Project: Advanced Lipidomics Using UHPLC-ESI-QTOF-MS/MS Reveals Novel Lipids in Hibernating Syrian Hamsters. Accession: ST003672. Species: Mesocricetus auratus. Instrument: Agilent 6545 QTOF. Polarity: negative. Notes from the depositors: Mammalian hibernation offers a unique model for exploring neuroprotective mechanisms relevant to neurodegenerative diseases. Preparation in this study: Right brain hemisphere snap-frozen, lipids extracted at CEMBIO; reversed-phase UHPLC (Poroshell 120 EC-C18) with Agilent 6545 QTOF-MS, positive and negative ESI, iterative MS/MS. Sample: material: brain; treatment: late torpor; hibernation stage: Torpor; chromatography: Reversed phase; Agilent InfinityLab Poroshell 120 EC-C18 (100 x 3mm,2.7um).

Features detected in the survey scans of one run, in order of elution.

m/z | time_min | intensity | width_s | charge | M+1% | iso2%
870.504 | 7.63 | 2.2e3 | 7 | 1 | 50 | 21
121.029 | 7.63 | 1.4e3 | 26 | - | - | -
556.262 | 7.63 | 1.2e3 | 7 | 1 | 30 | -
509.456 | 7.63 | 7.6e2 | 37 | - | - | -
1172.520 | 7.63 | 7.2e2 | 8 | - | - | -
906.483 | 7.63 | 6.5e2 | 9 | - | - | -
927.516 | 7.64 | 4.2e3 | 8 | - | - | -
952.507 | 7.64 | 1.1e3 | 8 | 1 | 47 | -
698.286 | 7.64 | 1.0e3 | 6 | 1 | 42 | -
441.262 | 7.66 | 1.2e3 | 56 | - | - | -
127.076 | 7.66 | 8.3e2 | 25 | - | - | -
159.066 | 7.66 | 6.5e2 | 24 | - | - | -
126.057 | 7.68 | 6.9e2 | 58 | - | - | -
933.577 | 7.69 | 1.5e3 | 8 | - | - | -
812.535 | 7.69 | 1.2e3 | 18 | - | - | -
1014.576 | 7.69 | 7.8e2 | 7 | 1 | 59 | -
127.054 | 7.70 | 2.2e3 | 55 | - | - | -
812.679 | 7.70 | 1.5e3 | 7 | 1 | 46 | -
819.763 | 7.70 | 1.5e3 | 8 | 1 | 31 | -
562.481 | 7.70 | 1.2e3 | 7 | - | - | -
785.596 | 7.70 | 9.9e2 | 8 | 1 | 49 | -
130.943 | 7.71 | 1.6e3 | 8 | - | - | -
932.573 | 7.72 | 2.7e3 | 7 | - | - | -
666.439 | 7.72 | 2.4e3 | 8 | 1 | 56 | -
826.695 | 7.72 | 1.2e3 | 8 | - | - | -
915.515 | 7.72 | 9.3e2 | 14 | - | - | -
860.679 | 7.72 | 9.1e2 | 7 | 1 | 69 | -
624.518 | 7.72 | 7.2e2 | 7 | - | - | -
724.572 | 7.72 | 6.7e2 | 10 | - | - | -
694.470 | 7.73 | 3.0e3 | 9 | 1 | 60 | 22
784.592 | 7.73 | 1.7e3 | 8 | - | - | -
580.492 | 7.73 | 1.6e3 | 8 | 1 | 43 | -
1005.584 | 7.73 | 1.3e3 | 9 | - | - | -
833.513 | 7.73 | 1.1e3 | 18 | - | - | -
634.520 | 7.73 | 1.1e3 | 8 | - | - | -
791.731 | 7.73 | 1.1e3 | 6 | 1 | 31 | -
596.451 | 7.73 | 1.1e3 | 6 | - | - | -
934.577 | 7.73 | 6.9e2 | 7 | - | - | -
158.974 | 7.73 | 2.1e3 | 10 | - | - | -
688.491 | 7.74 | 2.3e3 | 7 | 1 | 45 | -
818.759 | 7.74 | 2.1e3 | 8 | - | - | -
614.414 | 7.74 | 1.9e3 | 8 | 1 | 43 | 103
661.480 | 7.74 | 1.5e3 | 8 | 1 | 51 | -
914.512 | 7.74 | 1.2e3 | 17 | - | - | -
554.494 | 7.74 | 1.1e3 | 8 | - | - | -
846.664 | 7.74 | 9.1e2 | 8 | - | - | -
618.520 | 7.74 | 8.3e2 | 7 | - | - | -
1004.580 | 7.75 | 2.3e3 | 8 | - | - | -
790.729 | 7.75 | 2.1e3 | 8 | - | - | -
1086.583 | 7.75 | 1.5e3 | 8 | 1 | 53 | -
997.517 | 7.75 | 6.9e2 | 10 | - | - | -
827.698 | 7.75 | 6.8e2 | 8 | - | - | -
1168.586 | 7.75 | 6.5e2 | 9 | - | - | -
270.251 | 7.75 | 6.5e2 | 28 | - | - | -
117.019 | 7.76 | 9.5e2 | 10 | - | - | -
1006.585 | 7.76 | 6.9e2 | 5 | - | - | -
383.351 | 7.76 | 6.6e2 | 4 | - | - | -
832.509 | 7.77 | 2.2e3 | 16 | - | - | -
881.453 | 7.77 | 7.6e2 | 8 | - | - | -
958.589 | 7.78 | 1.5e3 | 7 | - | - | -
952.527 | 7.79 | 1.9e3 | 8 | 1 | 50 | -
746.511 | 7.79 | 1.1e3 | 8 | 1 | 55 | -
996.516 | 7.79 | 7.4e2 | 15 | - | - | -
870.525 | 7.81 | 4.6e3 | 9 | 1 | 54 | -
614.536 | 7.81 | 9.1e2 | 7 | - | - | -
959.591 | 7.81 | 8.1e2 | 8 | - | - | -
763.596 | 7.82 | 1.2e3 | 7 | 1 | 48 | -
822.575 | 7.82 | 7.1e2 | 8 | 1 | 56 | -
896.518 | 7.83 | 6.9e2 | 8 | 1 | 56 | -
1034.530 | 7.83 | 1.0e3 | 8 | 1 | 77 | -
265.007 | 7.85 | 7.6e2 | 10 | - | - | -
887.563 | 7.86 | 1.6e3 | 6 | 1 | 45 | -
199.097 | 7.88 | 6.9e2 | 10 | - | - | -
188.960 | 7.88 | 8.1e2 | 2 | - | - | -
352.998 | 7.90 | 9.8e2 | 12 | - | - | -
517.297 | 7.91 | 1.3e3 | 20 | - | - | -
158.938 | 7.91 | 1.0e3 | 81 | - | - | -
186.113 | 7.91 | 7.1e2 | 51 | - | - | -
814.539 | 7.92 | 7.1e2 | 7 | - | - | -
582.509 | 7.93 | 2.6e3 | 8 | 1 | 40 | -
981.582 | 7.93 | 1.2e3 | 8 | 1 | 45 | -
1062.583 | 7.93 | 7.8e2 | 10 | 1 | 66 | -
948.593 | 7.93 | 1.3e3 | 9 | - | - | -
866.590 | 7.94 | 4.7e3 | 9 | 1 | 60 | 20
898.577 | 7.94 | 3.4e3 | 9 | - | - | -
131.034 | 7.95 | 1.3e3 | 38 | - | - | -
985.518 | 7.95 | 1.1e3 | 9 | - | - | -
585.484 | 7.95 | 7.9e2 | 8 | - | - | -
518.298 | 7.95 | 6.8e2 | 17 | - | - | -
714.507 | 7.96 | 3.3e3 | 8 | 1 | 45 | -
1066.518 | 7.96 | 1.3e3 | 7 | 1 | 52 | -
949.596 | 7.96 | 7.7e2 | 11 | - | - | -
638.265 | 7.96 | 7.5e2 | 9 | - | - | -
823.494 | 7.96 | 7.5e2 | 8 | - | - | -
522.276 | 7.96 | 6.8e2 | 77 | - | - | -
902.513 | 7.97 | 4.5e3 | 8 | 1 | 50 | 20
687.496 | 7.97 | 3.6e3 | 8 | - | - | -
846.504 | 7.97 | 1.2e3 | 8 | 1 | 63 | -
899.579 | 7.98 | 2.1e3 | 9 | 1 | 34 | -
984.515 | 7.98 | 1.9e3 | 8 | - | - | -
